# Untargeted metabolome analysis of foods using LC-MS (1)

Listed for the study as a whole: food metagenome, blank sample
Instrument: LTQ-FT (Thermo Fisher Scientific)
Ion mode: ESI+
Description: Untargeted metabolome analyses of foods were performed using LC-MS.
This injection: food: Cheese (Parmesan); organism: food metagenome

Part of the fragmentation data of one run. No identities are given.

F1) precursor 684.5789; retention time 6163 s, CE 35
355.323	64
381.355	58
383.349	94
397.419	12
398.353	20
409.388	23
549.508	100
566.563	48
567.469	11
637.462	64

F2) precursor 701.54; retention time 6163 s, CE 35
293.338	44
383.398	8
419.367	55
447.300	7
473.421	27
549.635	7
585.564	41
612.915	14
613.708	100
637.640	7

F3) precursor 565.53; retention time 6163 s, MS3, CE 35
161.057	53
164.996	17
207.085	44
217.170	45
235.149	53
253.095	88
271.121	100
281.262	22
337.579	25
407.979	15

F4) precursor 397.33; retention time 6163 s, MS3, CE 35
153.037	9
161.153	10
171.244	7
175.184	14
193.171	7
207.287	8
217.240	53
235.257	30
253.187	100
271.110	8

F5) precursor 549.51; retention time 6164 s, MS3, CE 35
172.940	12
219.448	9
220.875	19
237.241	25
239.227	10
247.323	16
265.259	34
285.391	100
293.289	28
313.382	67

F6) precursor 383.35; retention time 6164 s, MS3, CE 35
111.054	5
123.168	10
136.863	12
200.990	4
210.847	45
238.538	8
239.146	100

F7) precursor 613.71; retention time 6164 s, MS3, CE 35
275.442	50
293.090	71
333.422	100
337.125	20
359.092	55
424.553	36
501.235	23
557.447	28
612.045	18

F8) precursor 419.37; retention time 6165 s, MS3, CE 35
293.274	100
333.160	8

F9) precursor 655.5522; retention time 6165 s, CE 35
241.023	23
357.081	14
369.334	21
381.803	12
383.269	27
392.064	13
525.440	22
536.455	13
551.413	21
637.381	100

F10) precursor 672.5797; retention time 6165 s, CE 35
383.231	32
384.365	46
397.401	43
398.406	63
565.452	31
566.490	100
567.541	23
653.929	76
654.541	15
655.242	80

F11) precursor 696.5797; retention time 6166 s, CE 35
383.330	24
397.395	59
409.470	37
425.487	7
451.409	13
563.570	39
591.585	100
664.352	11
678.645	10
679.445	35

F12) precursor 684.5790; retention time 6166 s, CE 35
355.294	56
381.426	48
383.393	69
398.327	14
409.325	11
549.454	100
566.499	38
567.499	10
637.418	55
655.069	13
